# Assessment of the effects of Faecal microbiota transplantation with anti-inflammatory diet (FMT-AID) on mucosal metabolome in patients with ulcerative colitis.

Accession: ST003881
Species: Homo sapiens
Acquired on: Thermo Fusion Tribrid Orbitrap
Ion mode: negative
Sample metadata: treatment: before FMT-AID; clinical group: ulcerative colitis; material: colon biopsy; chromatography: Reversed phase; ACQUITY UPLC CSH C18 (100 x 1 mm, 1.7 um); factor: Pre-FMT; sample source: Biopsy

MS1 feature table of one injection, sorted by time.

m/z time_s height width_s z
191.0198 562 1.7e4 7 -
570.1722 562 1.6e4 7 -
730.1412 562 1.6e4 7 -
678.1792 562 1.3e4 7 -
293.1796 564 7.0e4 25 -
173.1183 564 6.4e4 11 -
416.2292 564 5.7e4 7 -
508.1795 564 4.8e4 7 -
353.1608 564 4.4e4 9 -
426.2265 564 3.3e4 96 -
327.2179 564 3.2e4 20 -
668.1708 564 2.9e4 11 1
196.0108 564 2.3e4 119 -
392.2291 564 1.9e4 13 -
307.0284 564 1.1e4 44 -
213.9639 564 1.1e4 61 -
175.0783 564 8.4e3 20 -
429.2131 566 8.1e4 7 -
419.1846 566 5.9e4 7 -
389.2101 566 5.4e4 7 -
421.2211 566 5.2e4 7 -
241.1446 566 5.1e4 9 -
335.2230 566 3.1e4 7 -
750.1375 566 3.1e4 11 -
397.2204 566 1.5e4 14 -
239.0598 566 1.3e4 16 -
692.1949 566 1.1e4 11 -
257.1759 566 1.0e4 18 -
267.1141 567 8.5e4 7 -
430.2083 567 8.3e4 7 -
499.1642 567 4.0e4 7 -
185.1183 567 3.4e4 7 -
223.1340 567 2.3e4 11 -
267.1604 567 2.0e4 30 -
341.1606 567 1.5e4 9 -
116.9143 567 8.3e3 11 -
227.0481 569 9.2e4 7 -
700.4370 569 7.6e4 9 1
464.2767 569 7.3e4 9 -
256.1919 569 7.1e4 7 -
686.4213 569 6.8e4 9 1
191.1077 569 6.3e4 11 -
394.2966 569 6.0e4 7 -
451.2452 569 3.6e4 9 -
714.4529 569 2.9e4 9 1
504.3082 569 2.8e4 9 -
311.1858 569 2.7e4 13 -
229.0452 569 2.6e4 7 -
672.4057 569 2.0e4 9 -
459.2230 569 1.8e4 7 -
486.2281 569 1.4e4 7 -
478.2556 569 1.2e4 7 -
504.2021 571 3.4e4 9 -
690.1788 571 3.3e4 7 -
640.4003 571 2.8e4 9 -
509.2994 571 2.3e4 11 -
262.9118 571 1.4e4 20 -
375.2178 571 9.8e3 9 -
668.4286 573 9.8e4 5 -
310.9311 573 9.2e4 23 -
316.9480 573 6.2e4 21 -
315.1814 573 4.7e4 7 -
331.1917 573 3.4e4 13 -
211.1340 573 3.0e4 12 -
202.9970 573 2.9e4 29 -
384.9357 573 2.5e4 16 -
191.9462 573 1.1e4 18 -
130.9602 573 1.1e4 25 -
183.1026 573 1.0e4 9 -
199.1340 573 7.9e3 7 -
227.1290 575 8.7e4 11 -
447.1345 575 6.3e4 59 1
355.1763 575 6.2e4 7 -
295.1089 575 5.0e4 7 -
429.1508 575 4.9e4 7 -
378.9185 575 4.7e4 18 -
209.1547 575 4.0e4 9 -
195.1390 575 3.6e4 7 -
220.1468 575 3.3e4 7 -
331.1497 575 2.9e4 7 -
172.9579 575 2.6e4 34 -
218.9635 575 1.9e4 39 -
624.2963 575 1.8e4 16 -
299.1865 575 1.5e4 12 -
440.8888 575 1.1e4 7 -
306.9191 575 1.0e4 11 -
329.1526 576 9.5e4 7 -
397.2596 576 5.6e4 16 1
210.0772 576 4.6e4 7 -
327.1351 576 4.4e4 7 -
356.1713 576 3.4e4 7 -
337.1660 576 3.0e4 9 -
447.1661 576 2.6e4 9 -
393.1013 576 2.6e4 7 -
328.9039 576 2.5e4 20 -
446.9058 576 1.9e4 14 -
338.2338 576 1.9e4 11 -
326.9034 576 1.8e4 21 -
287.1865 576 1.5e4 9 -
396.8910 576 1.5e4 14 -
392.2081 576 1.3e4 27 -
197.0431 576 1.2e4 21 -
299.9192 576 1.2e4 12 -
238.9317 576 1.1e4 12 -
140.0352 576 1.0e4 29 -
461.1592 576 9.5e3 7 -
260.9022 576 8.7e3 9 -
377.2334 578 8.2e4 11 1
481.2998 578 7.7e4 28 -
169.1233 578 6.3e4 7 -
129.9756 578 4.2e4 20 -
339.1815 578 3.8e4 9 -
157.0117 578 3.6e4 27 -
279.1603 578 3.1e4 11 -
325.2019 578 2.8e4 9 -
233.1184 578 2.6e4 21 -
146.9658 578 2.3e4 14 -
355.1674 578 2.2e4 85 -
530.2869 578 1.4e4 18 -
159.9468 578 1.3e4 7 -
394.1753 578 1.2e4 16 -
294.9535 578 1.1e4 18 -
112.9989 578 9.6e3 16 -
226.9660 580 2.7e4 23 -
307.1916 580 2.6e4 7 -
436.2833 580 2.2e4 53 -
356.2525 580 1.1e4 11 -
102.9377 580 8.1e3 16 -
447.2364 582 5.6e4 5 -
91.0128 582 3.2e4 73 -
255.1603 582 3.2e4 11 -
307.1551 582 2.3e4 16 -
331.2491 582 1.4e4 7 -
415.2259 582 1.4e4 14 -
112.9877 582 1.1e4 32 -
231.1603 584 8.0e4 7 -
425.3023 584 6.2e4 9 -
413.2177 584 6.2e4 7 -
574.4227 584 6.0e4 41 1
343.1399 584 4.9e4 9 -
399.2024 584 4.5e4 7 -
179.0713 584 4.4e4 14 -
741.4380 584 4.1e4 7 1
491.2289 584 2.9e4 7 -
295.1555 584 2.6e4 11 -
247.1705 584 2.2e4 9 -
594.3780 584 1.6e4 20 -
326.2339 584 1.5e4 7 -
333.1355 584 1.2e4 27 -
329.1969 584 1.2e4 12 -
201.1132 584 1.2e4 14 -
534.3569 584 1.1e4 36 -
160.9764 584 1.1e4 18 -
355.2491 585 6.1e4 16 -
157.0869 585 1.9e4 103 -
213.1496 587 6.3e4 9 -
676.1631 587 3.3e4 12 1
387.1945 587 3.0e4 9 -
476.1831 587 1.9e4 11 -
456.1614 587 1.3e4 9 -
457.1909 589 3.0e4 16 -
325.1199 589 2.9e4 14 -
287.2230 589 2.3e4 34 -
475.1639 589 2.1e4 11 -
257.1396 589 1.3e4 23 -
147.0298 589 1.1e4 23 -
464.3020 591 9.4e4 7 1
463.2081 591 1.9e4 18 -
704.3374 591 1.6e4 20 -
197.1183 591 1.4e4 7 -
514.1664 591 1.3e4 12 -
508.3411 591 9.4e3 11 -
395.2205 592 9.6e4 21 1
636.3496 592 9.6e4 21 1
381.2647 592 6.2e4 25 1
359.2228 592 6.0e4 11 1
427.1583 592 5.8e4 20 1
311.1858 592 4.8e4 5 -
558.3333 592 4.4e4 20 1
357.2648 592 4.2e4 16 -
506.3253 592 3.3e4 20 1
660.3691 592 2.2e4 34 1
193.0999 592 1.9e4 43 -
654.3080 592 1.5e4 20 -
850.5973 592 1.3e4 11 -
373.2385 592 1.0e4 11 -
341.1605 592 1.0e4 9 -
668.4565 592 8.5e3 11 -
257.1760 594 6.3e4 9 -
241.1447 594 5.4e4 11 -
90.9941 594 3.2e4 46 -
469.3648 594 2.8e4 7 -
717.4376 594 2.3e4 12 -
432.1609 594 2.2e4 21 -
281.1760 594 1.6e4 11 -
325.1956 594 1.5e4 34 -
269.1761 594 1.4e4 11 -
213.0153 594 1.1e4 27 -
363.2098 596 5.7e4 18 1
283.2433 596 5.6e4 23 1
480.3291 596 4.3e4 16 -
451.1637 596 3.8e4 27 -
403.2102 596 3.6e4 20 -
343.2126 596 2.9e4 11 -
631.4734 596 2.6e4 16 1
453.1595 596 1.8e4 23 -
327.2214 596 1.4e4 14 -
475.1977 598 9.9e4 7 -
580.2351 598 5.0e4 23 1
201.1496 598 4.5e4 9 -
243.1966 598 4.0e4 9 -
302.0803 598 3.2e4 7 -
448.1559 598 1.6e4 20 -
265.1810 598 1.4e4 12 -
538.2682 598 1.2e4 18 -
806.5017 598 1.1e4 12 -
792.4864 598 1.0e4 18 -
173.5387 600 7.3e4 25 -
961.6280 600 3.6e4 18 1
300.2545 600 1.8e4 11 -
714.3964 600 1.8e4 14 1
295.1125 600 1.2e4 16 -
199.0976 600 1.1e4 66 -
120.0784 600 8.2e3 7 -
215.1653 601 9.1e4 9 -
309.2072 601 5.9e4 11 -
303.2228 601 4.6e4 16 -
303.1748 601 3.1e4 20 -
255.2331 601 1.8e4 28 -
120.0770 601 1.5e4 18 -
136.8915 601 1.4e4 20 -
418.1820 601 1.1e4 18 -
295.1376 601 8.8e3 11 -
313.2385 603 1.0e5 12 1
488.3146 603 9.9e4 23 1
337.2385 603 5.6e4 28 -
264.0879 603 3.5e4 7 -
435.2965 603 2.9e4 11 -
480.4222 603 2.9e4 18 -
480.1931 603 2.7e4 23 -
380.2808 603 2.5e4 7 -
165.0192 603 1.4e4 32 -
401.1639 603 1.3e4 16 -
75.8080 603 1.2e4 14 -
450.2708 603 1.2e4 45 -
691.4249 603 1.1e4 14 -
453.3334 605 9.4e4 7 1
690.3961 605 6.1e4 20 1
339.2095 605 6.0e4 18 1
239.1654 605 5.7e4 7 -
480.3302 605 5.3e4 12 1
275.1654 605 5.2e4 7 -
347.1841 605 5.0e4 7 -
304.1225 607 6.3e4 16 -
271.1917 607 5.9e4 7 -
490.1664 607 5.3e4 23 1
491.2762 607 5.1e4 7 -
616.2848 607 4.4e4 27 1
367.1915 607 4.2e4 9 -
607.4736 607 3.8e4 18 1
295.1917 607 3.0e4 9 -
347.1995 607 2.9e4 11 -
283.1917 607 2.8e4 14 -
325.1956 607 1.8e4 12 -
610.2676 607 1.8e4 25 -
307.1913 607 1.3e4 7 -
433.1910 608 8.9e4 25 1
162.9528 608 6.6e4 7 -
391.2701 608 6.4e4 9 -
422.1323 608 5.1e4 18 1
88.9701 608 4.5e4 5 -
349.2384 608 4.3e4 21 1
203.1111 608 4.3e4 9 -
247.1705 608 3.1e4 9 -
341.2335 608 2.2e4 20 -
501.1783 608 1.7e4 21 -
130.9468 608 1.6e4 27 -
449.1633 608 1.4e4 21 -
299.0534 608 1.2e4 16 -
118.9326 608 1.1e4 25 -
116.9304 608 1.1e4 11 -
448.3070 610 8.7e4 9 -
645.3398 610 7.4e4 7 1
666.3960 610 5.7e4 12 1
439.2077 610 3.1e4 21 -
379.2258 610 2.2e4 7 -
470.3490 610 2.1e4 9 -
257.2125 610 1.9e4 12 -
325.2384 610 1.9e4 20 -
255.1967 610 1.2e4 11 -
417.2136 610 1.2e4 20 -
402.3590 612 7.9e4 9 -
398.1322 612 4.8e4 14 -
389.2369 612 4.8e4 14 1
221.1547 612 4.4e4 7 -
325.1725 612 2.4e4 25 -
377.2100 612 2.0e4 11 -
400.1292 612 1.7e4 11 -
415.2703 612 1.6e4 7 -
667.0627 612 1.4e4 36 -
325.1483 612 1.4e4 137 -
414.3226 612 1.1e4 7 -
194.0459 612 1.1e4 18 -
441.2511 612 1.0e4 9 -
422.2304 612 9.1e3 18 -
467.3491 614 7.9e4 7 -
582.5107 614 7.9e4 23 1
371.1996 614 3.8e4 9 -
315.1966 614 3.6e4 12 -
642.3956 614 3.6e4 9 1
580.4950 614 3.3e4 21 1
452.2113 614 2.9e4 11 -
537.3266 614 2.7e4 64 -
424.1561 614 2.4e4 12 -
520.3774 614 2.2e4 25 -
409.1909 614 2.1e4 11 -
570.4660 614 1.9e4 20 -
556.3313 614 1.9e4 73 -
160.9354 614 1.8e4 20 -
541.3208 614 1.7e4 69 -
303.1357 614 1.4e4 59 -
310.1780 614 1.4e4 119 -
242.1222 614 1.4e4 11 -
621.3066 614 1.4e4 35 -
207.1027 614 1.3e4 20 -
452.3147 614 1.3e4 9 -
606.2746 614 1.2e4 18 -
126.0307 614 1.0e4 14 -
180.0302 614 1.0e4 28 -
291.1644 614 9.9e3 14 -
599.3206 616 5.7e4 105 -
466.1665 616 4.9e4 12 -
363.2542 616 3.6e4 11 -
91.0055 616 3.3e4 12 -
472.2457 616 2.4e4 87 -
495.2792 616 2.1e4 131 -
429.1592 616 2.0e4 11 -
333.1356 616 1.4e4 46 -
657.3320 616 1.3e4 51 -
297.2076 616 1.2e4 21 -
114.9897 616 1.1e4 25 -
436.2546 616 1.1e4 16 -
483.2955 616 9.3e3 21 -
392.2289 616 9.0e3 18 -
116.9145 616 8.9e3 14 -
451.3542 617 8.6e4 7 -
353.1890 617 5.7e4 7 -
572.4818 617 5.0e4 20 1
427.1639 617 4.9e4 12 -
599.5008 617 3.7e4 20 1
477.2498 617 3.5e4 9 -
515.3048 617 2.8e4 50 -
408.1611 617 2.7e4 14 -
229.1810 617 2.4e4 14 -
164.9272 617 1.6e4 30 -
356.9793 617 1.3e4 16 -
557.2886 617 1.2e4 27 -
142.9288 617 1.2e4 11 -
369.1745 617 1.0e4 35 -
167.0349 617 8.8e3 16 -
241.1810 619 9.8e4 9 -
285.2073 619 5.9e4 12 -
383.2229 619 5.7e4 9 -
305.2123 619 3.8e4 9 -
365.1404 619 2.4e4 43 -
662.3654 619 2.4e4 11 -
325.1952 619 2.3e4 32 -
666.4410 619 1.7e4 11 -
512.3138 619 1.3e4 20 -
418.2447 619 1.1e4 9 -
507.3152 619 1.1e4 14 -
116.9308 619 1.0e4 20 -
248.9606 621 1.0e5 34 -
393.1718 621 9.9e4 41 1
471.2423 621 8.1e4 90 -
328.1621 621 6.8e4 76 2
310.9313 621 6.4e4 30 -
407.1875 621 4.7e4 44 -
316.9480 621 4.1e4 20 -
668.4570 621 3.9e4 14 1
260.9165 621 3.3e4 30 -
157.0117 621 3.3e4 32 -
378.9185 621 2.9e4 12 -
226.9661 621 2.6e4 35 -
535.3104 621 2.4e4 73 -
311.1792 621 2.1e4 44 -
357.2802 621 2.1e4 16 -
325.2493 621 2.0e4 78 -
476.3147 621 1.7e4 9 -
461.1592 621 1.7e4 28 -
112.9990 621 1.6e4 27 -
155.0016 621 1.6e4 138 -
104.9537 621 1.4e4 14 -
258.9160 621 1.3e4 12 -
184.9159 621 1.1e4 21 -
208.9215 621 1.0e4 14 -
589.3347 621 1.0e4 7 -
160.9762 621 9.7e3 14 -
146.9232 623 6.5e4 35 -
291.1602 623 4.7e4 12 -
